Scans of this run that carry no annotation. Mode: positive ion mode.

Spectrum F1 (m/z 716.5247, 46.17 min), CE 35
>15% at m/z 575.473.

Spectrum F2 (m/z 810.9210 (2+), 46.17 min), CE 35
>15% at m/z 666.138,680.090,723.071,736.300,737.085,788.126,1065.452,1164.450,1165.504.
<15% at m/z 681.064,722.355,793.280,794.243,1221.574.

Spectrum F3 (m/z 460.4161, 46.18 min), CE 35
>15% at m/z 425.420,443.267.
<15% at m/z 135.059,149.112,163.177,191.242,217.073,231.251,246.860,257.170,370.763,407.701,414.235,446.728.

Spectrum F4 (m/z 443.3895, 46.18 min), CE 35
>15% at m/z 425.407.
<15% at m/z 161.148,195.237,231.224,275.001,283.228,317.209,331.211,357.288,383.178,397.126,398.110,407.339,415.292.

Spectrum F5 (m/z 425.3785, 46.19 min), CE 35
>15% at m/z 217.275,231.267,257.322,285.266,407.382.
<15% at m/z 149.159,159.150,175.197,177.213,187.141,201.204,203.236,215.276,283.254.

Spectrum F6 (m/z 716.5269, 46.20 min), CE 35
>15% at m/z 575.456.

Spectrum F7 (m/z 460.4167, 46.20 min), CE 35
>15% at m/z 425.353,442.528,443.185.
<15% at m/z 163.147,257.126,259.082,285.159,316.035,388.181,414.112,415.266,430.219,451.402.

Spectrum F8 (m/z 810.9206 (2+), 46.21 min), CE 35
>15% at m/z 679.800,680.433,736.556,788.054,1164.473.
<15% at m/z 665.792,666.580,722.616,737.392,793.182,1065.432,1165.488,1221.566,1222.603.

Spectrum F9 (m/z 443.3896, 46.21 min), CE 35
>15% at m/z 425.480.
<15% at m/z 145.154,189.128,191.162,231.164,247.306,271.040,272.168,317.319,372.762,383.707,398.123,407.415,415.319.

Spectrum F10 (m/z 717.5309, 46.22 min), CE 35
>15% at m/z 575.690,576.455.

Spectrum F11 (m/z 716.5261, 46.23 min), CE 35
>15% at m/z 575.416.

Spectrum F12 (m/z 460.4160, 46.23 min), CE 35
>15% at m/z 425.416,443.284.
<15% at m/z 175.190,217.212,229.251,290.710,301.316,370.699,379.334,381.232,390.318,407.331,438.268,451.393.

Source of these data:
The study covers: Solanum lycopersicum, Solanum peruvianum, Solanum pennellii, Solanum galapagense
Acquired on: LTQ-FT (Thermo Fisher Scientific)
Sample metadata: organism: Solanum pimpinellifolium; tissue: fruit; cultivar: LA1589
Data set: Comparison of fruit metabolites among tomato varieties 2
